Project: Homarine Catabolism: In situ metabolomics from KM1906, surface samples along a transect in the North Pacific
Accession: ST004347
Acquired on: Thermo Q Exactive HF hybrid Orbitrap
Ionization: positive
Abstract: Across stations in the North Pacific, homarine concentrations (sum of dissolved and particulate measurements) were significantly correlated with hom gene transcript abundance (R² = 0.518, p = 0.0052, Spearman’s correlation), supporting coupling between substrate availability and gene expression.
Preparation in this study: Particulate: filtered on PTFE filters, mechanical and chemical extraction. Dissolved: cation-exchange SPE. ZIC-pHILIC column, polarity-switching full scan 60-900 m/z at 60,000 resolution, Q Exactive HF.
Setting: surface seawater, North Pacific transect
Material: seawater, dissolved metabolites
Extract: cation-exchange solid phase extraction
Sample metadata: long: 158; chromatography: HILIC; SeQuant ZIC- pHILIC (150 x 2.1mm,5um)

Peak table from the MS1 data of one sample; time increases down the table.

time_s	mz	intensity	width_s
480	127.051	6.3e4	21
480	141.038	2.4e4	21
480	114.055	1.9e4	23
480	165.139	1.7e4	13
480	230.065	1.6e4	19
480	402.885	1.6e4	20
480	170.118	1.6e4	30
481	144.081	1.5e4	20
482	240.919	3.8e4	39
482	252.080	2.6e4	18
482	227.293	1.8e4	16
482	198.128	1.7e4	29
482	71.050	1.6e4	20
482	96.958	1.6e4	7
482	334.311	1.5e4	8
483	230.098	2.1e4	13
483	552.872	1.9e4	16
484	188.027	2.4e4	41
484	68.050	1.8e4	34
485	216.160	1.6e4	25
486	234.918	5.4e4	74
486	416.848	1.9e4	31
486	159.077	1.9e4	21
486	139.059	1.8e4	19
486	137.082	1.5e4	8
487	168.946	5.4e4	42
487	86.036	1.7e4	20
487	243.207	1.6e4	34
488	356.881	4.7e4	42
489	279.903	1.7e4	46
489	202.108	1.5e4	16
490	216.067	3.1e4	54
490	117.103	2.6e4	30
490	166.975	2.5e4	55
490	158.986	1.9e4	16
490	208.170	1.8e4	22
490	244.264	1.5e4	47
490	246.243	1.5e4	17
491	216.096	3.8e4	9
491	117.111	1.6e4	36
493	378.863	2.4e4	50
493	151.097	2.3e4	53
493	338.870	1.9e4	38
493	158.137	1.7e4	18
494	168.158	2.0e4	60
494	95.019	1.7e4	39
495	300.885	4.2e4	54
496	397.916	1.7e4	70
496	284.295	1.6e4	14
497	96.958	1.9e4	11
498	222.113	6.8e4	23
498	121.032	3.8e4	4
498	117.066	2.1e4	40
498	145.170	1.9e4	66
498	164.971	1.7e4	7
498	141.051	1.7e4	31
498	142.086	1.5e4	40
499	193.010	3.8e4	23
499	185.092	3.2e4	20
500	188.948	1.6e4	35
500	141.091	1.5e4	16
500	153.077	1.5e4	11
500	92.071	1.5e4	6
500	402.885	1.5e4	10
501	198.149	2.1e4	73
501	304.249	1.7e4	40
501	96.033	1.7e4	25
501	396.395	1.5e4	18
501	174.039	1.5e4	18
502	168.066	2.2e4	17
502	72.045	1.9e4	13
503	337.983	5.2e4	22
503	140.871	2.0e4	15
504	420.847	1.9e4	21
504	141.984	1.7e4	49
504	520.356	1.5e4	12
505	113.033	2.8e4	21
505	101.060	1.6e4	34
505	227.201	1.5e4	33
506	138.028	4.6e4	19
506	258.118	4.1e4	18
506	107.050	3.5e4	30
506	227.294	1.9e4	11
506	132.066	1.7e4	14
506	198.128	1.5e4	18
507	162.113	7.4e4	19
507	209.013	1.9e4	26
507	228.144	1.8e4	16
507	134.081	1.7e4	7
507	212.165	1.7e4	37
508	80.050	7.1e4	239
508	84.056	2.6e4	10
508	107.061	2.2e4	8
508	142.869	2.0e4	25
508	340.349	1.9e4	66
508	111.081	1.5e4	22
508	73.077	5.1e4	136
508	96.056	3.5e4	13
508	147.973	3.3e4	17
508	218.063	3.3e4	24
508	142.080	2.7e4	12
508	439.892	2.4e4	17
508	105.068	1.9e4	35
508	243.958	1.8e4	10
508	137.057	1.7e4	5
508	213.107	1.6e4	12
508	216.107	1.6e4	17
509	191.111	5.2e4	142
509	199.018	3.0e4	25
509	276.128	1.9e4	12
509	422.845	1.9e4	15
509	222.950	1.7e4	55
509	110.061	1.5e4	66
510	156.052	5.0e4	19
510	167.922	4.3e4	19
510	97.017	4.2e4	53
510	335.987	4.1e4	22
510	149.971	3.4e4	16
510	69.046	2.8e4	26
510	322.843	1.7e4	13
510	230.175	1.7e4	39
510	182.048	1.5e4	74
510	105.070	1.5e4	8
510	102.067	1.5e4	24
511	152.057	7.0e4	21
511	185.067	5.8e4	19
511	144.063	2.3e4	23
511	229.031	1.6e4	6
511	126.075	1.5e4	12
512	156.038	2.5e4	22
512	251.985	2.1e4	58
512	207.049	2.1e4	20
512	243.207	1.8e4	23
512	128.107	1.7e4	20
512	320.845	1.7e4	14
513	148.097	4.5e4	31
513	165.924	4.0e4	21
513	112.040	3.3e4	20
513	196.081	2.3e4	36
513	114.055	2.1e4	22
513	343.155	2.1e4	43
514	122.036	3.7e4	15
514	77.039	3.0e4	25
514	399.110	3.0e4	71
514	251.223	2.1e4	95
514	304.176	1.5e4	13
514	124.040	1.5e4	8
515	236.150	4.6e4	21
515	121.040	2.8e4	20
515	98.061	1.6e4	15
516	140.054	3.4e4	20
516	324.217	1.9e4	13
516	113.046	1.5e4	13
516	114.067	1.5e4	12
517	157.097	2.5e4	35
517	227.292	1.8e4	8
517	143.082	1.8e4	25
517	164.092	1.7e4	32
517	447.348	1.6e4	13
518	166.050	6.6e4	26
518	123.028	4.2e4	15
518	314.147	2.3e4	15
518	227.295	1.9e4	29
519	160.097	6.0e4	21
519	99.092	1.8e4	56
519	227.201	1.6e4	7
519	234.134	1.5e4	33
519	217.119	1.5e4	21
519	122.060	1.5e4	7
520	165.058	2.5e4	15
520	129.103	2.4e4	65
520	142.080	2.3e4	11
520	180.102	1.7e4	50
521	157.170	1.7e4	22
522	252.145	1.5e4	14
523	78.956	2.3e4	46
523	68.050	1.6e4	38
526	125.131	7.2e4	20
526	79.125	2.1e4	18
526	556.843	1.6e4	17
526	141.984	1.6e4	21
526	304.176	1.5e4	11
527	230.065	1.7e4	26
527	200.071	1.6e4	16
527	680.482	1.5e4	31
528	170.101	5.2e4	15
529	120.066	3.0e4	18
529	445.166	2.4e4	88
529	117.066	1.6e4	11
530	199.127	2.2e4	9
530	89.060	1.7e4	24
530	202.144	1.6e4	10
531	142.080	2.2e4	14
531	284.295	1.5e4	11
532	229.082	3.1e4	13
532	171.138	2.6e4	157
532	280.900	2.0e4	27
533	224.129	4.1e4	18
533	216.067	2.6e4	50
534	144.928	6.9e4	36
534	234.918	5.4e4	30
534	230.048	3.0e4	21
534	252.025	2.0e4	22
534	107.090	1.6e4	15
534	262.144	1.6e4	12
534	324.217	1.5e4	11
535	279.903	2.5e4	30
535	291.069	1.7e4	31
535	72.045	1.5e4	13
535	196.081	1.5e4	23
536	127.051	5.4e4	18
536	340.349	2.0e4	7
536	114.067	1.8e4	10
536	285.201	1.7e4	19
536	210.930	1.7e4	89
536	396.395	1.6e4	11
536	289.176	1.5e4	10
537	235.042	3.0e4	16
537	77.039	2.9e4	27
538	168.946	6.0e4	29
538	188.027	3.7e4	30
538	203.956	2.4e4	23
538	402.885	2.2e4	45
538	188.128	1.9e4	21
538	106.075	1.9e4	92
538	289.249	1.9e4	55
538	278.203	1.7e4	12
539	178.108	2.8e4	44
539	430.025	1.6e4	21
539	209.013	1.6e4	14
540	155.082	6.6e4	17
540	213.060	6.5e4	18
540	194.103	2.5e4	26
540	243.207	1.8e4	13
542	205.948	1.8e4	7
542	142.997	1.5e4	6
542	278.212	1.5e4	6
542	154.050	6.8e4	19
542	123.067	1.6e4	33
543	202.922	3.3e4	30
543	304.249	2.0e4	35
543	128.107	1.7e4	39
543	125.038	1.6e4	46
544	183.965	7.4e4	18
544	100.040	3.7e4	24
544	322.911	3.5e4	46
544	162.929	3.3e4	30
544	338.871	2.4e4	22
544	130.134	1.7e4	17
544	411.057	1.7e4	24
544	208.181	1.5e4	12
545	300.885	4.3e4	30
545	396.395	1.9e4	16
545	422.870	1.6e4	27
546	356.881	7.1e4	28
546	240.919	4.2e4	27
546	378.863	3.4e4	10
546	112.087	3.2e4	14
546	169.123	3.0e4	14
546	140.144	2.4e4	25
546	124.112	2.3e4	23
546	118.050	2.1e4	15
546	125.119	2.0e4	15
546	78.113	2.0e4	12
546	179.064	2.0e4	64
546	75.097	1.8e4	17
546	294.973	1.7e4	41
546	198.149	1.6e4	50
546	366.374	1.5e4	20
547	212.033	4.7e4	31
547	167.079	4.1e4	16
547	195.000	3.2e4	12
547	315.921	1.9e4	22
547	110.061	1.7e4	31
547	222.950	1.5e4	15
547	244.264	1.5e4	26
548	137.984	4.1e4	38
548	195.121	3.9e4	23
548	430.025	2.1e4	5
548	142.080	2.1e4	12
548	122.007	2.1e4	34
548	153.091	1.9e4	71
548	159.065	1.7e4	76
548	105.068	1.7e4	32
548	153.077	1.7e4	30
548	284.295	1.5e4	22
549	316.189	2.9e4	15
549	96.958	2.4e4	31
549	145.097	2.3e4	21
549	207.071	2.1e4	10
549	168.066	2.0e4	12
549	256.118	2.0e4	15
549	416.848	1.8e4	35
549	105.034	1.7e4	31
549	319.055	1.7e4	31
549	188.948	1.6e4	21
549	96.028	1.5e4	8
550	152.071	3.2e4	19
550	395.920	1.9e4	37
550	247.129	1.8e4	14
551	155.107	1.7e4	51
551	155.118	1.5e4	66
551	68.050	1.5e4	8
552	141.114	6.6e4	34
552	373.096	4.2e4	19
552	107.061	2.5e4	38
552	125.083	2.3e4	21
552	318.028	1.9e4	32
552	120.081	1.8e4	10
552	135.067	1.6e4	10
553	69.046	4.0e4	8
553	120.056	3.8e4	11
553	85.052	3.7e4	15
553	120.096	2.5e4	21
553	98.061	1.9e4	18
553	185.165	1.8e4	13
553	372.089	1.5e4	5
554	159.023	2.1e4	10
554	201.092	1.9e4	9
555	88.113	6.3e4	464
555	418.154	3.4e4	14
555	227.292	2.0e4	42
555	182.033	1.7e4	6
555	164.141	1.6e4	10
555	136.076	1.6e4	30
555	117.111	1.5e4	18
555	105.070	1.5e4	8
555	336.862	1.5e4	11
556	124.040	2.1e4	47
556	202.180	1.8e4	98
556	89.060	1.6e4	22
557	294.033	4.6e4	30
557	351.992	4.0e4	30
557	205.993	3.3e4	27
557	313.177	1.6e4	21
557	97.051	1.6e4	11
557	84.081	1.6e4	28
557	332.186	1.5e4	11
558	409.951	2.9e4	25
558	263.952	1.9e4	24
558	109.077	1.7e4	37
558	244.118	5.5e4	64
558	184.061	2.6e4	14
558	114.067	2.3e4	55
558	106.066	2.0e4	8
558	156.150	1.7e4	16
558	216.160	1.6e4	22
559	407.954	2.7e4	26
559	219.941	1.9e4	22
559	285.201	1.8e4	38
559	185.165	1.8e4	26
559	182.082	1.7e4	22
559	123.972	1.6e4	8
559	416.217	1.6e4	15
559	371.328	1.5e4	11
560	233.872	3.0e4	21
560	104.024	2.5e4	19
560	378.906	1.6e4	9
561	141.114	7.1e4	116
561	257.153	6.9e4	24
561	720.021	3.8e4	10
561	121.975	3.7e4	28
561	724.976	2.8e4	10
561	73.040	2.1e4	19
561	111.081	2.0e4	9
561	726.974	1.9e4	11
561	101.060	1.9e4	82
561	188.128	1.9e4	26
561	340.349	1.8e4	38
561	456.884	1.7e4	17
561	149.129	1.6e4	8
561	373.071	1.5e4	17
561	196.081	1.5e4	11
562	713.069	4.9e4	10
562	716.027	2.9e4	10
562	720.983	2.8e4	10
562	209.988	1.8e4	19
563	715.065	3.8e4	10
563	717.063	2.6e4	9
563	722.979	2.3e4	12
563	115.051	2.1e4	20
563	151.097	1.9e4	32
563	741.100	1.5e4	7
564	156.984	4.3e4	24
564	718.024	4.1e4	11
564	355.369	3.5e4	144
564	709.075	2.0e4	10
564	200.008	2.0e4	21
564	722.018	1.8e4	10
564	113.045	1.7e4	15
564	116.127	1.7e4	74
564	714.029	1.6e4	8
565	60.058	4.0e4	69
565	192.123	1.5e4	6
565	82.066	1.5e4	19
566	198.011	5.3e4	25
566	220.031	2.0e4	12
566	241.004	1.7e4	38
566	170.154	1.5e4	33
567	148.035	5.5e4	34
